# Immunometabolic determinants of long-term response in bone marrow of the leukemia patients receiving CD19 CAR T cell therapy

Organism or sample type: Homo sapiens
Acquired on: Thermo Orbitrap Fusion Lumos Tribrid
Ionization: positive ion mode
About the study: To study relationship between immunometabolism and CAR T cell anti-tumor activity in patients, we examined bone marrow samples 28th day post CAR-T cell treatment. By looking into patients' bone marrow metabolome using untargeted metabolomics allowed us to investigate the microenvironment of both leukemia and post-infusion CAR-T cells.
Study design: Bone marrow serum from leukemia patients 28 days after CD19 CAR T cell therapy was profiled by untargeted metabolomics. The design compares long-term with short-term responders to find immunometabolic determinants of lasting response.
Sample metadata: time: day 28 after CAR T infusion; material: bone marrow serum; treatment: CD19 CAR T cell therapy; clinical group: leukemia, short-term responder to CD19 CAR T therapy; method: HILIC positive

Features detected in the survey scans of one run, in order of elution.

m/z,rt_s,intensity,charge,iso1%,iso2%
241.0241,578,2.9e5,-,-,-
236.9983,578,1.6e5,-,-,-
357.2613,580,2.1e5,1,26,-
341.2662,580,1.7e5,1,17,-
487.2132,583,4.7e5,1,21,-
124.0869,584,3.0e5,-,-,-
202.0561,588,2.0e6,1,6,9
368.0328,588,1.9e6,-,-,-
143.0357,588,1.4e6,1,12,7
123.0404,588,1.3e6,1,6,15
408.0479,588,1.2e6,1,42,44
138.0274,588,1.2e6,-,-,-
282.0137,588,9.7e5,-,-,-
369.0341,588,8.6e5,-,-,-
370.0306,588,7.2e5,1,31,-
160.0455,588,6.9e5,1,13,-
268.0491,588,6.3e5,-,-,-
225.0089,588,6.3e5,1,22,31
367.0208,588,5.9e5,-,-,-
469.0183,588,5.7e5,-,-,-
449.0242,588,5.6e5,1,40,41
301.9825,588,5.2e5,-,-,-
345.0175,588,5.1e5,-,-,-
385.0316,588,4.6e5,-,-,-
348.0392,588,4.5e5,-,-,-
410.0109,588,3.4e5,-,-,-
470.0196,588,3.3e5,-,-,-
325.0108,588,3.2e5,-,-,-
467.0220,588,3.2e5,-,-,-
303.0526,588,3.2e5,-,-,-
326.0686,588,2.7e5,-,-,-
143.0186,588,2.4e5,-,-,-
329.0056,588,2.4e5,-,-,-
387.0292,588,2.3e5,-,-,-
265.0521,588,2.2e5,-,-,-
468.0233,588,2.2e5,-,-,-
300.0244,588,2.2e5,-,-,-
302.0574,588,2.0e5,-,-,-
343.0210,588,2.0e5,1,33,-
386.0328,588,2.0e5,-,-,-
161.0295,588,2.0e5,-,-,-
369.0191,588,1.9e5,-,-,-
509.0325,588,1.9e5,1,49,58
382.9985,588,1.7e5,-,-,-
347.0149,588,1.6e5,-,-,-
126.1364,589,1.2e6,-,-,-
325.0233,589,9.9e5,1,29,26
269.0453,589,6.9e5,1,18,-
244.0319,589,4.6e5,-,-,-
327.0069,589,4.6e5,-,-,-
326.0572,589,3.2e5,1,35,29
471.0166,589,2.7e5,1,46,-
270.0311,589,2.1e5,-,-,-
178.2866,589,1.8e5,-,-,-
349.0406,589,1.8e5,-,-,-
328.0076,589,1.7e5,-,-,-
206.0274,589,3.3e5,-,-,-
82.9973,589,2.1e5,-,-,-
288.0416,589,1.9e5,-,-,-
246.0294,589,1.8e5,-,-,-
296.9892,589,1.7e5,-,-,-
299.9865,590,1.1e6,-,-,-
225.0722,590,2.6e5,-,-,-
346.0185,590,1.8e5,-,-,-
409.0095,590,6.5e5,-,-,-
184.0566,590,5.5e5,-,-,-
165.0592,590,3.9e5,-,-,-
389.0158,590,3.2e5,1,37,-
203.0066,590,2.4e5,-,-,-
183.0116,590,2.4e5,-,-,-
165.0616,590,2.0e5,-,-,-
82.0137,590,1.9e5,-,-,-
325.0733,590,1.8e5,-,-,-
125.1073,591,4.5e5,-,-,-
222.0014,591,4.2e5,-,-,-
226.0212,591,3.8e5,1,23,-
165.0576,591,4.9e5,-,-,-
283.0154,591,1.7e5,-,-,-
411.0078,592,2.9e5,-,-,-
308.0246,592,2.4e5,-,-,-
184.0567,593,4.4e5,-,-,-
275.0250,593,2.2e5,-,-,-
300.9881,593,2.0e5,-,-,-
340.9628,593,2.0e5,-,-,-
279.0500,593,3.8e5,-,-,-
140.0250,593,1.7e5,-,-,-
267.9989,593,1.7e5,-,-,-
266.9978,594,5.0e5,-,-,-
125.0277,594,4.0e5,-,-,-
349.0008,594,3.1e5,1,32,-
285.0085,595,2.4e5,-,-,-
247.0041,597,1.0e6,1,14,14
297.9863,597,5.8e5,-,-,-
338.9628,597,1.6e5,-,-,-
124.0869,598,2.7e5,-,-,-
125.1073,600,5.6e5,-,-,-
74.0964,603,6.3e5,-,-,-
106.0862,604,3.4e5,-,-,-
125.1073,606,5.4e5,-,-,-
153.9790,606,2.5e5,-,-,-
104.9923,608,5.4e5,-,-,-
196.9509,608,5.4e5,-,-,-
197.0009,608,2.0e6,1,6,-
173.9849,608,4.2e5,-,-,-
111.9844,608,1.7e5,-,-,-
113.9637,609,2.2e5,-,-,-
139.9880,610,6.5e5,-,-,-
106.0863,610,3.4e5,-,-,-
97.9913,611,7.2e5,-,-,-
282.0137,612,1.0e6,-,-,-
322.9904,612,3.1e5,1,20,-
185.0214,612,2.2e5,-,-,-
126.1365,613,1.2e6,-,-,-
139.0180,613,3.7e5,-,-,-
218.0338,613,2.9e5,-,-,-
313.2353,613,5.9e5,-,-,-
158.9964,613,4.9e5,-,-,-
199.0391,613,3.9e5,-,-,-
245.0997,613,3.1e5,-,-,-
274.9753,613,3.1e5,-,-,-
201.0733,613,2.4e5,-,-,-
218.1082,613,1.9e5,-,-,-
143.9948,614,3.9e5,-,-,-
154.0051,614,3.3e5,-,-,-
316.0019,614,2.6e5,-,-,-
272.9370,614,2.9e5,-,-,-
300.0244,614,2.1e5,-,-,-
338.9677,615,1.1e6,-,-,-
256.9647,615,9.1e5,1,8,-
141.0052,615,7.5e5,1,9,-
313.9638,615,5.6e5,1,13,-
116.9859,615,1.9e5,-,-,-
283.0155,615,1.7e5,-,-,-
354.9402,615,3.1e5,-,-,-
125.1073,616,4.7e5,-,-,-
125.1073,620,5.4e5,-,-,-
218.9844,620,2.4e5,-,-,-
118.0862,621,3.2e5,-,-,-
139.9881,625,6.3e5,-,-,-
141.0052,625,5.3e5,-,-,-
140.0073,625,1.8e5,-,-,-
125.1073,628,6.2e5,-,-,-
74.0964,628,6.4e5,1,5,-
139.9880,629,6.6e5,-,-,-
126.1365,630,1.2e6,-,-,-
159.9701,631,4.0e5,-,-,-
126.0913,631,3.2e5,-,-,-
104.9923,634,7.1e5,-,-,-
124.0869,634,2.7e5,-,-,-
157.9747,636,1.0e6,-,-,-
139.9880,636,7.3e5,-,-,-
175.0013,636,2.2e5,-,-,-
125.1073,637,6.7e5,-,-,-
124.0870,637,2.8e5,-,-,-
280.9543,638,3.1e5,-,-,-
175.9853,638,2.8e5,-,-,-
83.0604,638,4.9e5,-,-,-
118.0863,638,3.6e5,-,-,-
106.0863,638,3.2e5,-,-,-
125.1073,639,6.7e5,-,-,-
139.9880,640,6.7e5,-,-,-
106.0863,644,3.6e5,-,-,-
126.0913,644,3.3e5,-,-,-
204.9948,644,2.7e5,-,-,-
371.3156,645,2.5e5,-,-,-
80.1310,646,8.0e5,-,-,-
167.9642,646,2.2e5,-,-,-
126.1365,648,1.1e6,-,-,-
125.1073,648,6.2e5,-,-,-
140.0072,650,2.0e5,-,-,-
198.9513,650,2.4e5,-,-,-
163.9685,651,4.9e5,-,-,-
237.9788,651,1.8e5,-,-,-
74.0964,652,6.3e5,1,5,-
126.0914,652,3.5e5,-,-,-
126.1365,653,1.0e6,-,-,-
116.9859,653,1.9e5,-,-,-
139.9881,653,6.8e5,-,-,-
165.9654,653,3.0e5,-,-,-
125.1073,654,6.4e5,-,-,-
126.1365,655,1.1e6,-,-,-
97.9913,656,8.6e5,-,-,-
222.0052,657,3.2e5,-,-,-
140.0069,657,2.1e5,-,-,-
316.0019,659,2.5e5,-,-,-
262.9817,660,1.6e6,-,-,-
98.9753,660,1.2e6,-,-,-
256.9646,660,1.0e6,1,7,-
97.9913,660,9.4e5,-,-,-
141.0052,660,7.1e5,-,-,-
112.9784,660,4.0e5,-,-,-
198.9892,660,3.9e5,-,-,-
315.9641,660,3.8e5,-,-,-
126.0913,660,3.3e5,-,-,-
338.9677,660,1.4e6,-,-,-
420.9710,660,2.9e5,-,-,-
295.0277,660,1.7e5,-,-,-
317.9594,660,1.7e5,-,-,-
126.1365,661,1.1e6,-,-,-
274.9753,661,3.2e5,-,-,-
